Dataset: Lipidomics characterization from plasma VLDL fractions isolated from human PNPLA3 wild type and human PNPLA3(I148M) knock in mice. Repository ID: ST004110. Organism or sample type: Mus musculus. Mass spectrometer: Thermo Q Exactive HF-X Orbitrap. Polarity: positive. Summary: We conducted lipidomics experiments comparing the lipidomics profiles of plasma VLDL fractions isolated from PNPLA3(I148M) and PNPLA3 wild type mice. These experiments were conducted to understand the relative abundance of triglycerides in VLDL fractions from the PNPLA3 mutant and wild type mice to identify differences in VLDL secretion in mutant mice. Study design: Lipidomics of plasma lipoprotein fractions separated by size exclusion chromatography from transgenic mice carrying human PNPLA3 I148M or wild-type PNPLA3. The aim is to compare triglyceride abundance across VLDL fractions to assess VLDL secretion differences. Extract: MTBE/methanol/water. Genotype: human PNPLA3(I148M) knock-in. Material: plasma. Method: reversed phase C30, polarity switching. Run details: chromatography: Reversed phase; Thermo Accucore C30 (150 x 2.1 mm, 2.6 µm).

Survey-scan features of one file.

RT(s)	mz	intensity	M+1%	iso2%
1279	332.1489	2.0e5	-	-
1279	725.6881	2.0e5	-	-
1279	739.7044	1.8e5	-	-
1279	311.1446	1.8e5	-	-
1279	212.1587	1.8e5	-	-
1279	414.2699	1.5e5	-	-
1279	352.2456	1.3e5	-	-
1279	354.2848	1.3e5	-	-
1279	221.1012	1.9e5	-	-
1279	587.5879	1.6e5	-	-
1279	242.1248	1.3e5	-	-
1280	270.1425	1.8e5	-	-
1280	211.0966	1.3e5	-	-
1281	220.1058	1.5e5	-	-
1281	378.3213	1.4e5	-	-
1281	351.2137	1.2e5	-	-
1282	676.6619	1.5e5	-	-
1282	432.2805	1.4e5	-	-
1283	728.6187	2.8e5	-	-
1283	385.3465	2.4e5	-	-
1283	633.6311	1.6e5	-	-
1283	722.6568	1.6e5	-	-
1283	229.1048	1.4e5	-	-
1284	367.3360	3.4e5	-	-
1284	689.6931	3.4e5	-	-
1284	744.6736	2.0e5	-	-
1284	669.6291	1.7e5	-	-
1285	437.1935	2.4e5	-	-
1287	837.7744	2.0e5	-	-
1287	309.1537	1.4e5	-	-
1288	914.8185	2.6e5	-	-
1288	799.6506	2.3e5	-	-
1288	600.4688	2.0e5	-	-
1288	224.1499	1.5e5	-	-
1288	453.3256	1.4e5	-	-
1288	251.1255	1.1e5	-	-
1289	810.7547	3.2e5	-	-
1289	1042.0269	1.8e5	-	-
1289	425.2873	1.7e5	-	-
1289	357.1519	1.3e5	-	-
1290	924.8027	3.8e5	68	-
1290	685.4361	3.8e5	-	-
1290	272.1548	3.3e5	-	-
1290	989.8627	2.9e5	-	-
1290	443.3343	2.8e5	-	-
1290	577.5684	1.7e5	-	-
1290	335.9783	1.7e5	-	-
1290	301.1263	1.6e5	-	-
1290	337.1604	1.4e5	-	-
1290	615.6192	1.4e5	-	-
1290	341.1934	1.2e5	-	-
1291	680.5790	3.1e5	-	-
1291	705.5905	2.4e5	-	-
1291	340.3323	2.0e5	-	-
1291	323.1453	1.8e5	-	-
1291	214.1802	1.8e5	-	-
1291	815.7161	1.8e5	-	-
1291	365.1923	1.8e5	-	-
1291	339.1774	1.6e5	-	-
1291	740.5778	1.6e5	-	-
1291	278.2690	1.5e5	-	-
1291	294.9388	1.5e5	-	-
1291	248.1121	1.4e5	-	-
1292	321.2644	1.9e5	-	-
1292	211.1441	1.3e5	-	-
1292	646.6695	1.3e5	-	-
1293	690.6963	2.1e5	-	-
1293	686.4395	1.9e5	-	-
1293	475.3936	1.5e5	-	-
1293	969.8903	1.3e5	-	-
1294	942.8491	2.0e5	-	-
1294	261.1962	1.8e5	-	-
1294	327.0081	1.6e5	-	-
1295	216.1455	1.4e5	-	-
1296	249.1559	2.2e5	-	-
1296	281.1597	2.0e5	-	-
1296	210.0850	2.0e5	-	-
1296	205.0748	1.7e5	-	-
1296	384.3473	1.6e5	-	-
1296	257.1360	1.5e5	-	-
1296	217.1198	1.5e5	-	-
1296	335.2189	1.4e5	-	-
1297	603.5356	2.2e5	-	-
1297	372.2803	1.8e5	-	-
1297	337.2343	1.7e5	-	-
1297	943.8495	1.7e5	-	-
1297	791.6896	1.6e5	-	-
1297	255.1450	1.6e5	-	-
1297	264.1808	1.4e5	-	-
1297	240.1529	1.4e5	-	-
1297	203.1083	1.2e5	-	-
1298	219.1955	3.2e5	-	-
1298	897.7321	2.8e5	64	-
1298	577.5174	2.7e5	-	-
1298	219.2022	2.2e5	-	-
1298	309.2032	2.2e5	-	-
1298	965.0369	2.1e5	81	-
1298	219.4467	1.9e5	-	-
1298	210.0985	1.7e5	-	-
1298	408.3324	1.7e5	-	-
